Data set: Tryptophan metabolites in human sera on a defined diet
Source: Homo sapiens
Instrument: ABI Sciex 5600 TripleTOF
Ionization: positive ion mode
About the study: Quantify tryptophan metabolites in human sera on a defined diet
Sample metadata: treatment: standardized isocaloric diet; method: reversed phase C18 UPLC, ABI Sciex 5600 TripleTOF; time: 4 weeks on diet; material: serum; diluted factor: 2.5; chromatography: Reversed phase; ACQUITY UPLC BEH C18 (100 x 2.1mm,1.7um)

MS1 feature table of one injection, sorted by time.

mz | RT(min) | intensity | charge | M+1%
95.093 | 13.46 | 1.4e2 | - | -
409.368 | 13.49 | 7.2e2 | - | -
261.175 | 13.49 | 6.4e2 | - | -
305.195 | 13.49 | 6.3e2 | - | -
407.832 | 13.49 | 6.2e2 | 2 | 57
159.155 | 13.49 | 6.1e2 | - | -
277.250 | 13.49 | 4.9e2 | - | -
199.192 | 13.49 | 4.9e2 | - | -
349.229 | 13.49 | 4.2e2 | - | -
347.264 | 13.49 | 4.0e2 | - | -
253.245 | 13.49 | 3.7e2 | - | -
276.264 | 13.49 | 2.9e2 | - | -
321.245 | 13.49 | 2.9e2 | - | -
291.230 | 13.49 | 2.8e2 | - | -
341.136 | 13.49 | 2.7e2 | - | -
422.339 | 13.49 | 2.6e2 | - | -
341.351 | 13.49 | 2.5e2 | - | -
435.330 | 13.49 | 2.5e2 | - | -
235.232 | 13.49 | 2.3e2 | - | -
345.250 | 13.49 | 2.3e2 | - | -
239.117 | 13.49 | 2.2e2 | - | -
277.174 | 13.49 | 2.1e2 | - | -
387.321 | 13.53 | 1.0e3 | - | -
441.356 | 13.53 | 9.6e2 | - | -
211.136 | 13.53 | 9.0e2 | - | -
383.349 | 13.53 | 8.4e2 | - | -
337.279 | 13.53 | 7.2e2 | - | -
366.278 | 13.53 | 7.0e2 | 2 | 42
366.343 | 13.53 | 5.7e2 | - | -
365.332 | 13.53 | 3.8e2 | - | -
385.816 | 13.53 | 3.0e2 | - | -
283.210 | 13.53 | 2.7e2 | - | -
447.331 | 13.53 | 2.6e2 | - | -
301.251 | 13.53 | 2.1e2 | - | -
186.170 | 13.53 | 2.0e2 | - | -
242.313 | 13.53 | 1.5e2 | - | -
247.196 | 13.53 | 1.3e2 | - | -
375.337 | 13.57 | 1.1e3 | - | -
293.246 | 13.57 | 1.0e3 | - | -
227.228 | 13.57 | 9.6e2 | - | -
335.266 | 13.57 | 6.2e2 | - | -
430.352 | 13.57 | 6.1e2 | - | -
149.147 | 13.57 | 3.0e2 | - | -
384.371 | 13.57 | 2.8e2 | - | -
165.181 | 13.57 | 2.7e2 | - | -
409.311 | 13.57 | 2.7e2 | - | -
198.207 | 13.57 | 2.1e2 | - | -
142.137 | 13.57 | 2.0e2 | - | -
135.130 | 13.57 | 1.5e2 | - | -
451.323 | 13.61 | 5.3e2 | - | -
367.345 | 13.61 | 4.2e2 | - | -
368.288 | 13.61 | 4.2e2 | - | -
427.302 | 13.61 | 3.8e2 | - | -
211.134 | 13.61 | 3.0e2 | - | -
378.309 | 13.61 | 2.5e2 | - | -
401.349 | 13.61 | 2.3e2 | - | -
324.329 | 13.61 | 2.3e2 | - | -
262.184 | 13.61 | 1.1e2 | - | -
365.240 | 13.65 | 9.9e2 | - | -
223.193 | 13.65 | 6.5e2 | - | -
372.329 | 13.65 | 6.4e2 | - | -
212.225 | 13.65 | 4.5e2 | - | -
255.226 | 13.65 | 4.0e2 | - | -
436.399 | 13.65 | 3.5e2 | - | -
344.261 | 13.65 | 3.3e2 | - | -
207.197 | 13.65 | 3.3e2 | - | -
311.261 | 13.65 | 3.3e2 | - | -
325.280 | 13.65 | 3.2e2 | - | -
375.261 | 13.65 | 3.1e2 | - | -
265.248 | 13.65 | 2.5e2 | - | -
405.315 | 13.65 | 2.3e2 | - | -
193.179 | 13.65 | 2.0e2 | - | -
423.327 | 13.65 | 1.9e2 | - | -
266.204 | 13.65 | 1.9e2 | - | -
291.192 | 13.65 | 1.7e2 | - | -
220.136 | 13.65 | 1.7e2 | - | -
284.329 | 13.69 | 9.7e2 | - | -
339.295 | 13.69 | 6.2e2 | - | -
494.896 | 13.69 | 6.2e2 | - | -
491.914 | 13.69 | 4.0e2 | - | -
449.350 | 13.69 | 3.5e2 | - | -
489.422 | 13.69 | 3.2e2 | - | -
366.346 | 13.69 | 2.9e2 | - | -
337.208 | 13.69 | 2.2e2 | - | -
360.289 | 13.69 | 1.8e2 | - | -
156.154 | 13.69 | 1.8e2 | - | -
234.119 | 13.69 | 1.8e2 | - | -
450.358 | 13.72 | 1.1e3 | 2 | 39
214.204 | 13.72 | 8.8e2 | - | -
425.308 | 13.72 | 7.9e2 | - | -
197.175 | 13.72 | 5.0e2 | - | -
226.207 | 13.72 | 3.1e2 | - | -
420.374 | 13.72 | 2.8e2 | - | -
398.367 | 13.72 | 2.8e2 | - | -
409.397 | 13.72 | 2.7e2 | - | -
212.190 | 13.72 | 2.6e2 | - | -
161.149 | 13.72 | 2.1e2 | - | -
349.224 | 13.72 | 2.1e2 | - | -
407.294 | 13.72 | 1.3e2 | - | -
343.375 | 13.76 | 7.9e2 | - | -
327.118 | 13.76 | 7.6e2 | - | -
455.409 | 13.76 | 4.5e2 | - | -
313.180 | 13.76 | 3.5e2 | - | -
447.882 | 13.76 | 3.3e2 | - | -
456.400 | 13.76 | 3.3e2 | - | -
425.865 | 13.76 | 3.3e2 | - | -
315.213 | 13.76 | 3.2e2 | - | -
349.281 | 13.76 | 3.0e2 | - | -
377.314 | 13.76 | 2.9e2 | - | -
417.850 | 13.76 | 2.6e2 | - | -
470.399 | 13.76 | 2.6e2 | - | -
394.349 | 13.76 | 1.7e2 | - | -
237.212 | 13.80 | 6.1e2 | - | -
399.375 | 13.80 | 3.8e2 | - | -
414.840 | 13.80 | 3.7e2 | - | -
256.259 | 13.80 | 2.7e2 | - | -
439.867 | 13.80 | 2.5e2 | - | -
203.187 | 13.80 | 2.5e2 | - | -
415.369 | 13.84 | 7.2e2 | - | -
289.189 | 13.88 | 8.5e2 | - | -
237.249 | 13.88 | 7.8e2 | - | -
384.310 | 13.88 | 4.0e2 | - | -
471.303 | 13.88 | 3.6e2 | - | -
371.212 | 13.88 | 2.9e2 | - | -
392.824 | 13.88 | 2.5e2 | - | -
421.382 | 13.88 | 2.0e2 | - | -
352.265 | 13.88 | 1.8e2 | - | -
289.250 | 13.88 | 1.7e2 | - | -
403.300 | 13.88 | 1.6e2 | - | -
183.157 | 13.88 | 1.5e2 | - | -
471.356 | 13.92 | 6.3e2 | - | -
284.293 | 13.92 | 6.2e2 | - | -
306.279 | 13.92 | 5.8e2 | - | -
442.359 | 13.92 | 4.2e2 | - | -
223.194 | 13.92 | 3.3e2 | - | -
310.276 | 13.92 | 2.7e2 | - | -
361.284 | 13.92 | 2.4e2 | - | -
273.199 | 13.92 | 1.6e2 | - | -
373.286 | 13.95 | 1.1e3 | 2 | 39
313.312 | 13.95 | 8.5e2 | - | -
293.245 | 13.95 | 8.4e2 | - | -
471.394 | 13.95 | 4.9e2 | - | -
184.093 | 13.95 | 4.0e2 | - | -
186.168 | 13.95 | 3.5e2 | - | -
487.426 | 13.95 | 2.7e2 | - | -
391.298 | 13.95 | 1.5e2 | - | -
479.887 | 13.99 | 1.0e3 | - | -
341.357 | 13.99 | 8.8e2 | - | -
357.271 | 13.99 | 8.2e2 | - | -
476.906 | 13.99 | 6.1e2 | - | -
335.261 | 13.99 | 5.6e2 | - | -
305.193 | 13.99 | 5.4e2 | - | -
261.252 | 13.99 | 5.1e2 | - | -
204.161 | 13.99 | 5.1e2 | - | -
441.997 | 13.99 | 5.0e2 | - | -
342.345 | 13.99 | 4.9e2 | - | -
486.370 | 13.99 | 3.5e2 | - | -
393.258 | 13.99 | 3.4e2 | - | -
364.332 | 13.99 | 3.2e2 | - | -
280.199 | 13.99 | 2.4e2 | - | -
435.366 | 13.99 | 2.2e2 | - | -
189.168 | 13.99 | 1.2e2 | - | -
415.206 | 14.03 | 1.1e3 | - | -
385.346 | 14.03 | 1.0e3 | - | -
353.223 | 14.03 | 8.4e2 | - | -
172.151 | 14.03 | 7.5e2 | - | -
261.179 | 14.03 | 6.2e2 | - | -
155.122 | 14.03 | 5.9e2 | - | -
351.277 | 14.03 | 5.6e2 | - | -
467.265 | 14.03 | 4.8e2 | - | -
393.265 | 14.03 | 3.7e2 | - | -
411.390 | 14.03 | 3.3e2 | - | -
171.120 | 14.03 | 3.0e2 | - | -
311.186 | 14.03 | 1.7e2 | - | -
389.316 | 14.07 | 7.1e2 | - | -
249.213 | 14.07 | 6.5e2 | - | -
253.245 | 14.07 | 4.9e2 | - | -
454.890 | 14.07 | 3.6e2 | - | -
395.380 | 14.07 | 2.5e2 | - | -
463.403 | 14.07 | 2.4e2 | - | -
294.248 | 14.07 | 2.0e2 | - | -
173.172 | 14.07 | 1.9e2 | - | -
379.295 | 14.07 | 1.7e2 | - | -
373.314 | 14.11 | 5.3e2 | - | -
465.346 | 14.11 | 4.3e2 | - | -
424.357 | 14.11 | 4.2e2 | - | -
464.343 | 14.11 | 3.3e2 | - | -
301.182 | 14.11 | 2.8e2 | - | -
382.275 | 14.11 | 2.5e2 | - | -
399.374 | 14.11 | 2.3e2 | - | -
163.164 | 14.11 | 2.2e2 | - | -
426.306 | 14.11 | 1.9e2 | - | -
115.122 | 14.11 | 1.1e2 | - | -
276.666 | 14.18 | 1.1e3 | - | -
277.212 | 14.18 | 8.7e2 | - | -
459.308 | 14.18 | 6.0e2 | - | -
443.862 | 14.22 | 9.7e2 | - | -
487.388 | 14.22 | 8.3e2 | - | -
421.848 | 14.22 | 7.5e2 | 2 | 45
465.420 | 14.22 | 6.4e2 | - | -
